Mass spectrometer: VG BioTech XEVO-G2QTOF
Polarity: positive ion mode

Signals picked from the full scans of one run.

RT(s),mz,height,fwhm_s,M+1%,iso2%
653,415.256,1.2e2,6,-,-
653,297.236,4.8e2,4,-,-
653,95.085,2.0e2,4,-,-
653,466.405,1.8e2,8,-,-
653,163.042,1.7e2,4,-,-
653,438.366,1.5e2,4,-,-
653,570.442,1.5e2,10,-,-
653,466.375,1.2e2,3,-,-
654,421.351,4.9e2,12,-,-
654,381.079,3.8e2,6,-,-
654,265.252,3.1e2,7,-,-
654,422.384,2.6e2,5,-,-
654,171.140,2.2e2,5,-,-
654,137.135,2.0e2,5,-,-
654,185.187,1.9e2,3,-,-
654,548.362,1.5e2,6,-,-
654,299.263,1.3e2,6,-,-
654,136.019,1.3e2,3,-,-
655,411.211,3.5e2,4,-,-
655,109.100,2.5e2,6,-,-
655,235.202,2.5e2,4,-,-
655,299.258,2.3e2,4,-,-
655,614.488,2.1e2,3,-,-
655,466.416,2.0e2,4,-,-
655,153.141,1.6e2,7,-,-
655,422.348,1.6e2,6,-,-
655,334.299,1.5e2,3,-,-
655,373.251,1.2e2,2,-,-
656,352.321,3.5e2,3,-,-
656,635.415,2.9e2,10,-,-
656,371.254,2.8e2,11,-,-
656,279.155,2.2e2,6,-,-
656,130.159,1.9e2,8,-,-
656,295.229,1.7e2,5,-,-
656,185.153,1.5e2,5,-,-
656,195.134,1.4e2,5,-,-
656,285.273,1.4e2,6,-,-
656,723.471,1.3e2,11,-,-
656,249.259,4.7e2,8,-,-
656,526.434,3.8e2,7,32,-
656,181.121,2.9e2,6,-,-
656,591.392,2.8e2,4,-,-
656,460.311,2.3e2,8,-,-
656,279.093,2.2e2,5,-,-
656,97.101,1.7e2,10,-,-
656,315.192,1.2e2,6,-,-
657,547.363,4.1e2,7,-,-
657,482.403,4.0e2,6,-,-
657,438.383,3.3e2,4,-,-
657,227.197,2.8e2,3,-,-
657,241.217,2.6e2,8,-,-
657,617.418,2.2e2,3,-,-
657,391.280,1.4e2,7,-,-
657,223.060,1.3e2,4,-,-
657,415.283,4.4e2,6,-,-
657,297.245,3.6e2,9,-,-
657,465.378,3.5e2,4,-,-
657,503.324,3.5e2,3,-,-
657,282.250,3.0e2,15,-,-
657,100.076,2.7e2,13,-,-
657,352.316,2.1e2,5,-,-
657,504.338,2.0e2,7,-,-
657,592.394,1.8e2,3,-,-
657,394.350,1.7e2,3,-,-
657,564.407,1.5e2,3,-,-
657,255.196,1.5e2,6,-,-
657,263.241,1.4e2,8,-,-
657,397.235,1.3e2,3,-,-
657,356.067,1.2e2,7,-,-
658,223.988,2.7e2,11,-,-
658,235.129,2.4e2,3,-,-
658,199.169,2.1e2,8,-,-
658,422.390,2.0e2,7,-,-
658,213.183,1.5e2,9,-,-
658,503.350,1.5e2,4,-,-
658,239.147,1.4e2,5,-,-
658,182.966,1.4e2,3,-,-
658,179.066,1.3e2,8,-,-
658,767.502,1.2e2,4,-,-
658,392.286,1.2e2,5,-,-
658,460.325,2.2e2,5,-,-
659,268.083,3.0e2,13,-,-
659,333.313,2.0e2,4,-,-
659,137.131,1.6e2,11,-,-
659,158.150,1.2e2,7,-,-
659,151.095,3.1e2,6,-,-
659,136.020,2.7e2,7,-,-
659,268.080,2.4e2,14,-,-
659,371.261,2.1e2,7,-,-
659,199.210,1.9e2,5,-,-
659,139.110,1.4e2,7,-,-
659,123.116,1.4e2,7,-,-
659,275.203,1.3e2,9,-,-
660,187.130,2.2e2,7,-,-
660,614.483,1.7e2,6,-,-
660,509.184,1.4e2,8,-,-
660,151.099,1.3e2,9,-,-
661,235.179,2.1e2,12,-,-
661,373.249,1.4e2,7,-,-
661,309.224,1.3e2,8,-,-
